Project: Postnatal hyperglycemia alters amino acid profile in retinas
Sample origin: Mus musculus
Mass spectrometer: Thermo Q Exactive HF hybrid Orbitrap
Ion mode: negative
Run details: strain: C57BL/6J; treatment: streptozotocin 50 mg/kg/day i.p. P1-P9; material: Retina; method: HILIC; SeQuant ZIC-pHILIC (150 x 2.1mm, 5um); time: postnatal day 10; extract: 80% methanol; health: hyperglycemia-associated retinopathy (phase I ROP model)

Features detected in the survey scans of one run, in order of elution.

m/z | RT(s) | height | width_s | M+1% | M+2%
343.1178 | 370 | 3.4e4 | 11 | - | -
144.0291 | 370 | 3.3e4 | 19 | - | -
346.0494 | 370 | 2.8e4 | 16 | - | -
307.1119 | 370 | 1.7e4 | 24 | - | -
401.1437 | 370 | 1.6e4 | 15 | - | -
110.9568 | 372 | 9.3e4 | 13 | - | -
197.0420 | 372 | 3.0e4 | 13 | - | -
129.0181 | 374 | 1.5e5 | 27 | 5 | -
188.0552 | 374 | 3.9e4 | 12 | - | -
124.9997 | 374 | 1.7e4 | 18 | - | -
215.1282 | 374 | 1.7e4 | 26 | - | -
162.9590 | 375 | 8.4e4 | 26 | - | -
274.1116 | 375 | 3.7e4 | 30 | - | -
154.9463 | 375 | 3.1e4 | 22 | - | -
433.1143 | 375 | 2.4e4 | 15 | - | -
173.9565 | 375 | 2.3e4 | 21 | - | -
206.0461 | 375 | 2.2e4 | 28 | - | -
250.0362 | 375 | 2.1e4 | 30 | - | -
232.9240 | 375 | 1.8e4 | 22 | - | -
204.9125 | 375 | 1.7e4 | 27 | - | -
147.0665 | 377 | 7.5e4 | 5 | - | -
228.9312 | 377 | 6.8e4 | 22 | - | -
166.9563 | 377 | 4.7e4 | 25 | - | -
385.1288 | 377 | 2.2e4 | 9 | - | -
198.9534 | 377 | 2.1e4 | 30 | - | -
294.9032 | 377 | 2.0e4 | 20 | - | -
161.9678 | 377 | 1.7e4 | 13 | - | -
184.0620 | 378 | 3.0e4 | 24 | - | -
94.9963 | 378 | 2.6e4 | 20 | - | -
194.9390 | 378 | 2.4e4 | 32 | - | -
188.9384 | 379 | 9.1e4 | 25 | - | -
156.9420 | 379 | 3.9e4 | 25 | - | -
301.0721 | 379 | 3.3e4 | 11 | - | -
106.0206 | 379 | 2.1e4 | 11 | - | -
159.0666 | 381 | 1.1e5 | 37 | 9 | -
148.0062 | 381 | 9.4e4 | 19 | - | -
134.0349 | 381 | 8.9e4 | 46 | - | -
147.0665 | 381 | 8.8e4 | 11 | - | -
122.9664 | 381 | 6.3e4 | 24 | - | -
158.0462 | 381 | 3.8e4 | 8 | - | -
